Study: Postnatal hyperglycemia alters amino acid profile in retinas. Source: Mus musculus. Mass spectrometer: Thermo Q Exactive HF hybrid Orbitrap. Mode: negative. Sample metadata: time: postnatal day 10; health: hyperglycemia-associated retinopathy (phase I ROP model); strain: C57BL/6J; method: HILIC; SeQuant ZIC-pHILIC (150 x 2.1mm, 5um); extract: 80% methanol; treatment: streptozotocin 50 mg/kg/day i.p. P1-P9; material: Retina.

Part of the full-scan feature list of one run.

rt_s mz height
1523 140.9714 2.9e4
1523 144.9533 2.7e4
1523 620.7120 2.2e4
1523 416.7635 2.2e4
1523 516.6811 1.9e4
1523 605.6855 1.9e4
1525 210.8810 1.7e5
1525 242.8944 1.3e5
1525 598.7304 1.3e5
1525 179.9285 1.1e5
1525 514.6829 9.3e4
1525 106.0398 8.4e4
1525 574.6859 8.1e4
1525 159.9642 7.9e4
1525 440.7691 6.2e4
1525 612.6418 6.1e4
1525 698.6867 5.7e4
1525 378.7690 5.0e4
1525 100.9634 3.7e4
1525 458.7552 3.7e4
1525 712.5984 3.6e4
1525 107.0350 3.1e4
1525 232.9044 3.0e4
1525 91.0364 2.6e4
1525 370.8042 2.2e4
1525 190.8814 1.8e4
1526 162.9524 1.7e5
1526 172.9160 7.2e4
1526 674.6422 6.9e4
1526 254.8624 4.1e4
1526 520.7557 4.1e4
1526 302.8573 3.4e4
1526 402.8135 3.4e4
1526 91.0387 3.0e4
1526 524.7071 2.3e4
1526 174.9230 2.1e4
1526 502.7699 2.0e4
1526 238.9248 1.8e4
1527 116.9363 1.5e5
1527 172.9249 9.5e4
1527 93.0177 5.7e4
1527 360.7971 5.0e4
1527 496.7113 4.4e4
1527 160.9098 3.6e4
1527 222.8595 3.3e4
1527 738.6407 2.8e4
1527 134.9689 2.7e4
1527 98.9474 2.4e4
1527 190.8909 2.3e4
1527 606.6853 2.2e4
1527 587.7081 2.2e4
1527 486.7517 2.2e4
1527 567.7298 2.0e4
1528 199.9076 1.7e5
1528 362.8597 8.4e4
1528 638.6843 7.4e4
1528 299.8644 6.8e4
1528 798.6436 2.8e4
1528 123.9794 2.5e4
1528 154.8790 2.3e4
1528 586.7085 2.3e4
1528 505.7296 2.2e4
1528 737.6433 2.1e4
1528 774.5982 2.0e4
1528 196.9249 1.9e4
1528 456.7504 1.9e4
1528 905.0644 1.8e4
1530 222.8576 2.9e4
1530 182.9093 2.2e4
1530 272.8372 2.1e4
1530 294.8306 1.8e4
1531 116.9356 1.8e5
1531 139.9448 8.7e4
1531 142.9758 2.2e4
1532 160.9107 1.2e5
1532 198.9538 5.2e4
1532 95.9672 4.2e4
1533 93.0176 5.3e4
1533 92.0242 4.7e4
1535 96.0019 2.7e4
1535 194.9484 2.7e4
1535 156.9383 2.7e4
1536 116.9812 1.6e5
1536 94.9963 2.0e4
1537 109.0395 3.3e4
1537 91.0385 2.9e4
1540 106.0398 9.8e4
1540 93.0177 4.9e4
1541 116.9810 1.1e5
1541 96.9762 5.7e4
1546 160.9859 4.3e4
1550 94.9959 2.2e4
1552 96.9762 5.7e4
1555 93.0177 5.2e4
1557 91.0388 2.7e4
1557 480.7373 2.4e4
1557 94.9624 2.4e4
1561 93.0177 5.6e4
1561 398.7915 2.6e4
1563 342.8249 6.1e4
1563 404.8255 2.9e4
1563 464.7635 2.4e4
1563 94.9630 2.2e4
1563 91.0055 1.8e4
1564 95.9790 9.6e4
1564 96.9762 7.4e4
1564 382.8177 3.1e4
1566 260.8793 1.0e5
1567 91.0365 2.2e4
1568 238.8882 2.7e4
1568 448.7896 2.7e4
1568 388.8517 2.0e4
1570 326.8511 7.1e4
1570 304.8692 3.4e4
1571 366.8436 3.5e4
1571 94.9960 2.4e4
1573 244.9053 1.2e5
1573 93.0177 5.5e4
1573 432.8154 3.1e4
1574 178.9330 6.2e4
1574 114.9351 3.4e4
1577 288.8953 2.5e4
1584 96.9589 1.3e5
1585 310.8773 7.8e4
1585 278.8810 1.8e4
1589 350.8698 4.3e4
1590 93.0177 5.3e4
1592 416.8416 3.4e4
1596 194.9514 2.3e4
1599 91.0388 2.5e4
1599 91.0054 1.9e4
1600 93.0177 5.7e4
1603 94.9957 2.1e4
1603 91.0362 1.9e4
1604 92.0242 3.3e4
1607 94.9630 2.3e4
1607 91.0054 1.9e4
1612 93.0177 5.2e4
1620 91.0388 2.6e4
1636 93.0177 5.4e4
1636 91.0050 2.1e4
1650 94.9959 2.3e4
1653 91.0388 2.6e4
1655 93.0177 5.3e4
1659 154.9462 3.7e4
1661 93.0177 5.2e4
1665 91.0387 2.6e4
1666 154.9462 3.9e4
1668 94.9631 2.0e4
1671 93.0177 5.4e4
1671 94.9961 2.3e4
1675 194.9514 3.1e4
1679 154.9462 3.7e4
1686 94.9960 2.3e4
1686 91.0363 2.1e4
1688 93.0177 5.3e4
1700 93.0177 4.9e4
1708 94.9625 2.4e4
1708 91.0050 2.1e4
1713 96.9762 7.4e4
1726 154.9463 3.5e4
1726 94.9626 2.2e4
1726 91.0051 2.1e4
1729 96.9589 1.5e5
1737 96.9589 1.4e5
1738 91.0054 1.8e4
1741 91.0367 2.1e4
1742 94.9960 2.2e4
1751 94.9625 2.2e4
1752 92.0242 3.8e4
1762 94.9630 2.1e4
1763 93.0177 5.6e4
1763 91.0055 1.8e4
1764 91.0388 2.7e4
1782 93.0177 5.7e4
1796 93.0177 5.9e4
